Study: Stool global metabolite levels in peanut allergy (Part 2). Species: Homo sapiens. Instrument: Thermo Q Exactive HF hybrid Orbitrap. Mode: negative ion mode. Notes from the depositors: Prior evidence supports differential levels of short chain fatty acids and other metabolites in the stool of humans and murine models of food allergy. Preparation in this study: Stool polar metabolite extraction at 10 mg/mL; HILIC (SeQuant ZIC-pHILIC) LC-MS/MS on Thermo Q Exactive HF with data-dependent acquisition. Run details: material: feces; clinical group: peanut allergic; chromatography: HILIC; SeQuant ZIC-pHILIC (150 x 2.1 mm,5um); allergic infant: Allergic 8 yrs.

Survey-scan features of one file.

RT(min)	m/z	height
10.29	275.077	4.0e4
10.32	230.067	1.7e5
10.32	229.072	1.7e5
10.32	274.105	1.3e5
10.32	94.029	1.2e5
10.32	145.050	5.4e4
10.32	158.082	4.2e4
10.32	298.093	3.9e4
10.34	103.039	5.9e4
10.34	90.027	5.9e4
10.34	247.082	5.5e4
10.34	117.055	4.9e4
10.34	115.039	4.7e4
10.34	280.104	4.1e4
10.34	151.040	4.1e4
10.34	137.990	4.0e4
10.36	157.036	9.0e4
10.38	115.003	9.1e4
10.38	89.038	5.0e4
10.38	92.021	4.8e4
10.38	85.029	4.6e4
10.38	135.045	3.9e4
10.38	94.996	3.9e4
10.40	193.050	9.5e4
10.40	187.108	6.1e4
10.40	96.021	3.8e4
10.43	166.054	1.6e5
10.43	189.076	1.2e5
10.43	125.035	1.1e5
10.43	214.072	6.5e4
10.43	129.055	4.5e4
10.43	197.045	3.8e4
10.45	232.082	1.6e5
10.45	123.901	9.4e4
10.45	162.077	9.2e4
10.45	237.044	8.1e4
10.45	209.045	7.0e4
10.45	176.056	6.6e4
10.45	148.043	4.9e4
10.45	216.124	3.9e4
10.47	174.077	2.1e5
10.47	196.025	1.3e5
10.47	181.071	1.1e5
10.47	153.019	5.5e4
10.47	117.055	4.9e4
10.47	96.976	4.2e4
10.47	101.023	3.8e4
10.49	116.928	1.2e5
10.49	87.008	6.3e4
10.49	103.039	4.6e4
10.51	115.003	1.8e5
10.51	175.072	5.8e4
10.53	151.026	1.0e5
10.53	160.061	5.2e4
10.53	318.130	4.9e4
10.53	89.039	4.4e4
10.53	165.019	3.9e4
10.55	203.092	8.9e4
10.55	223.082	5.0e4
10.55	159.029	4.8e4
10.57	79.028	2.6e5
10.57	115.076	9.8e4
10.57	111.019	8.6e4
10.57	95.979	7.1e4
10.57	103.039	5.4e4
10.57	129.055	3.9e4
10.59	115.076	1.4e5
10.59	256.105	9.5e4
10.59	174.040	9.1e4
10.59	151.026	8.4e4
10.59	154.027	6.1e4
10.59	117.055	5.3e4
10.62	93.034	2.9e5
10.62	125.035	4.7e4
10.62	94.996	4.2e4
10.62	96.976	4.1e4
10.66	122.967	4.1e4
10.66	117.019	3.9e4
10.68	238.072	1.4e5
10.68	387.188	4.3e4
10.71	272.077	1.0e5
10.71	179.034	6.9e4
10.71	128.035	6.6e4
10.71	90.027	5.7e4
10.71	145.061	4.4e4
10.71	113.023	4.1e4
10.73	230.013	5.5e4
10.73	117.055	4.8e4
10.75	135.044	4.5e4
10.75	125.035	3.7e4
10.79	231.098	1.6e5
10.79	258.109	6.4e4
10.79	213.076	5.8e4
10.79	244.166	5.0e4
10.79	210.077	3.9e4
10.81	330.106	2.4e5
10.81	131.034	1.0e5
10.81	284.125	6.8e4
10.84	285.113	1.4e5
10.84	142.052	5.7e4
10.86	284.105	1.2e5
10.86	117.018	4.9e4
10.86	343.060	4.0e4
10.88	153.019	2.2e5
10.88	280.083	7.8e4
10.88	298.114	4.8e4
10.88	143.034	4.3e4
10.88	98.024	3.9e4
10.91	117.055	5.8e4
10.91	196.061	5.6e4
10.93	92.021	4.7e4
10.93	115.039	4.0e4
10.96	262.093	1.0e5
10.96	295.060	7.1e4
10.96	129.055	5.5e4
10.96	160.097	5.3e4
10.98	173.045	2.8e5
10.98	201.040	1.5e5
10.98	99.044	1.5e5
10.98	131.071	1.1e5
10.98	164.047	1.1e5
10.98	309.109	4.4e4
11.01	146.056	2.4e5
11.01	130.050	8.3e4
11.03	89.038	5.5e4
11.03	96.976	4.8e4
11.03	185.045	4.3e4
11.03	165.055	4.2e4
11.05	103.050	1.6e5
11.05	153.019	1.5e5
11.05	143.034	6.9e4
11.05	176.056	6.6e4
11.05	91.039	5.2e4
11.05	94.996	4.5e4
11.05	162.076	4.3e4
11.05	158.020	4.1e4
11.05	230.103	3.9e4
11.08	207.033	6.4e4
11.08	245.066	6.0e4
11.08	194.979	5.3e4
11.08	74.993	5.3e4
11.08	160.098	4.1e4
11.08	201.026	4.0e4
11.10	305.088	2.1e5
11.10	101.023	1.2e5
11.10	123.901	4.2e4
11.13	161.081	1.2e5
11.13	161.007	1.0e5
11.13	209.066	9.4e4
11.13	123.061	9.1e4
11.13	237.061	8.9e4
11.13	143.034	5.8e4
11.13	252.058	5.4e4
11.13	164.980	5.3e4
11.13	211.044	4.2e4
11.13	202.083	3.9e4
11.15	221.066	1.3e5
11.15	240.088	1.2e5
11.15	229.083	1.1e5
11.15	212.056	8.0e4
11.15	95.979	7.7e4
11.15	288.072	7.1e4
11.15	272.062	7.1e4
11.15	87.008	6.6e4
11.15	166.957	6.3e4
11.15	213.040	5.5e4
11.15	305.135	5.4e4
11.15	96.976	4.8e4
11.15	184.061	4.7e4
11.15	119.034	4.1e4
11.15	122.967	3.9e4
11.15	162.077	3.8e4
11.15	182.045	3.7e4
11.18	187.061	1.9e5
11.18	232.082	1.7e5
11.18	171.029	1.5e5
11.18	276.109	1.3e5
11.18	161.082	1.1e5
11.18	217.071	1.0e5
11.18	387.188	5.2e4
11.18	367.082	4.9e4
11.18	131.045	4.6e4
11.18	386.094	4.0e4
11.18	211.082	3.8e4
11.20	92.046	8.7e4
11.20	244.082	8.1e4
11.20	176.056	7.9e4
11.20	314.088	7.4e4
11.20	117.055	6.5e4
11.20	129.055	6.4e4
11.20	245.078	6.3e4
11.20	159.077	5.5e4
11.20	247.064	5.2e4
11.20	164.981	4.8e4
11.20	148.043	4.7e4
11.20	534.671	4.5e4
11.20	199.061	4.4e4
11.20	262.039	4.2e4
11.22	227.115	2.5e5
11.22	228.051	1.0e5
11.22	341.109	1.0e5
11.22	244.083	9.8e4
11.22	269.066	9.2e4
11.22	85.028	8.9e4
11.22	96.969	8.8e4
11.22	177.022	7.9e4
11.22	113.024	6.0e4
11.22	236.059	5.9e4
11.22	290.088	5.8e4
11.22	211.024	5.5e4
11.22	344.120	5.2e4
11.22	115.039	5.1e4
11.22	71.013	5.0e4
11.22	172.957	4.9e4
11.22	233.012	4.3e4
11.22	242.013	4.3e4
11.22	343.125	4.0e4
11.24	242.052	2.3e5
11.24	170.045	1.9e5
11.24	224.056	7.9e4
11.24	167.034	6.1e4
11.24	288.073	5.6e4
11.24	247.082	5.3e4
11.24	221.078	5.1e4
11.24	89.037	4.7e4
11.24	239.067	4.6e4
11.24	257.077	4.3e4
11.24	219.087	3.7e4
11.27	146.013	1.0e5
11.27	85.028	9.3e4
11.27	233.103	8.1e4
11.27	215.067	5.1e4
11.27	136.040	5.0e4
11.29	131.071	1.1e5
11.29	199.024	8.4e4
11.29	146.076	7.2e4
11.29	165.040	6.9e4
11.29	534.169	6.4e4
11.29	89.008	5.8e4
11.29	300.352	5.4e4
11.29	122.967	4.0e4
11.29	315.081	3.9e4
11.31	183.029	6.7e4
11.31	159.029	5.4e4
11.31	199.061	4.5e4
11.31	326.109	4.3e4
11.31	76.969	4.3e4
11.33	157.050	7.2e4
11.33	80.011	7.1e4
11.33	87.008	7.0e4
11.33	253.083	6.5e4
11.33	207.087	5.7e4
11.33	234.169	3.9e4
11.35	260.114	1.1e5
11.35	72.021	8.7e4
11.35	115.039	8.4e4
11.35	159.066	6.8e4
11.35	103.039	6.8e4
11.35	377.120	6.7e4
11.35	134.960	4.1e4
11.35	281.124	4.0e4
11.35	188.670	3.9e4
11.35	239.077	3.8e4
11.38	251.067	8.3e4
11.38	96.976	7.0e4
11.38	171.139	6.2e4
11.38	123.901	6.0e4
11.38	196.054	5.3e4
11.38	189.053	4.7e4
11.38	91.039	4.5e4
11.40	144.066	1.8e5
11.40	267.099	1.8e5
11.40	157.123	1.4e5
11.40	96.969	1.1e5
11.40	250.093	7.0e4
11.43	115.076	1.1e5
11.43	111.019	7.6e4
11.43	117.055	6.0e4
11.43	103.998	5.7e4
11.43	91.039	5.3e4
11.43	155.034	4.6e4
11.45	188.102	1.6e5
11.45	180.030	1.1e5
11.45	118.050	9.3e4
11.45	74.993	7.5e4
11.45	93.523	5.8e4
11.45	115.039	5.7e4
11.45	211.082	5.6e4
11.45	167.043	5.0e4
11.47	255.051	5.4e4
11.47	103.039	5.3e4
11.50	101.060	2.3e5
11.50	385.135	1.3e5
11.50	91.039	4.6e4
11.50	172.958	4.3e4
11.52	211.082	8.0e4
11.52	166.957	5.8e4
11.54	188.103	1.3e5
11.54	195.029	6.6e4
11.54	226.035	4.5e4
11.54	134.960	4.5e4
11.56	217.083	7.7e4
11.56	131.045	7.5e4
11.56	123.901	4.9e4
11.56	208.020	4.7e4
11.56	275.077	3.8e4
11.59	156.066	4.9e4
11.59	330.178	4.3e4
11.59	309.109	4.1e4
11.59	124.040	4.0e4
11.59	157.050	3.8e4
11.62	204.051	2.1e5
11.62	229.035	1.2e5
11.62	265.083	1.2e5
11.62	243.051	9.6e4
11.62	173.015	8.9e4
11.62	96.976	8.4e4
11.62	94.963	8.0e4
11.62	232.046	7.0e4
11.62	251.077	6.3e4
11.62	159.065	5.4e4
11.62	113.023	5.0e4
11.62	358.136	4.5e4
11.62	256.082	4.1e4
11.62	190.108	3.9e4
11.64	246.044	1.7e5
11.64	276.109	1.5e5
11.64	95.979	1.5e5
11.64	260.077	1.4e5
11.64	111.019	9.4e4
11.64	195.038	9.0e4
11.64	247.046	8.5e4
11.64	219.051	8.4e4
11.64	129.055	8.3e4
11.64	339.093	6.0e4
11.64	337.077	5.5e4
11.64	149.060	4.5e4
11.64	174.076	4.4e4
11.64	165.055	4.2e4
11.64	256.236	4.1e4
11.64	173.098	4.0e4
11.64	329.088	3.8e4
11.64	196.061	3.8e4
11.67	234.062	1.9e5
11.67	157.123	1.8e5
11.67	143.107	1.6e5
11.67	342.092	1.5e5
11.67	248.077	1.4e5
11.67	145.627	1.0e5
11.67	129.066	9.1e4
11.67	191.019	8.9e4
11.67	320.011	8.1e4
11.67	94.996	7.6e4
11.67	303.072	7.3e4
11.67	125.035	6.6e4
11.67	96.975	5.7e4
11.67	103.058	5.6e4
11.67	102.074	4.0e4
11.69	276.072	1.9e5
11.69	203.056	1.6e5
11.69	78.958	1.5e5
11.69	146.465	1.4e5
11.69	173.093	1.4e5
11.69	233.066	1.4e5
11.69	435.173	1.3e5
11.69	270.062	9.4e4
11.69	191.019	9.3e4
11.69	242.067	9.2e4
11.69	131.045	8.8e4
11.69	124.040	8.4e4
11.69	215.067	7.4e4
11.69	227.056	6.6e4
11.69	241.047	6.0e4
11.69	107.880	4.0e4
11.71	225.051	1.6e5
11.71	202.003	1.5e5
11.71	278.088	1.4e5
11.71	129.038	6.2e4
11.71	102.036	5.8e4
11.71	416.141	4.9e4
11.73	246.098	1.6e5
11.73	273.062	1.4e5
11.73	337.063	1.3e5
11.73	131.071	1.3e5
11.73	287.077	1.1e5
11.73	101.023	9.3e4
11.73	90.027	8.2e4
11.73	223.028	8.1e4
11.73	280.020	7.1e4
11.73	105.935	5.6e4
11.73	102.073	5.4e4
11.76	121.029	1.5e5
11.76	198.040	1.4e5
11.76	131.062	1.4e5
11.76	217.035	1.3e5
11.76	96.969	1.2e5
11.76	115.075	9.6e4
11.76	231.051	8.8e4
11.76	331.046	7.5e4
11.76	280.104	7.0e4
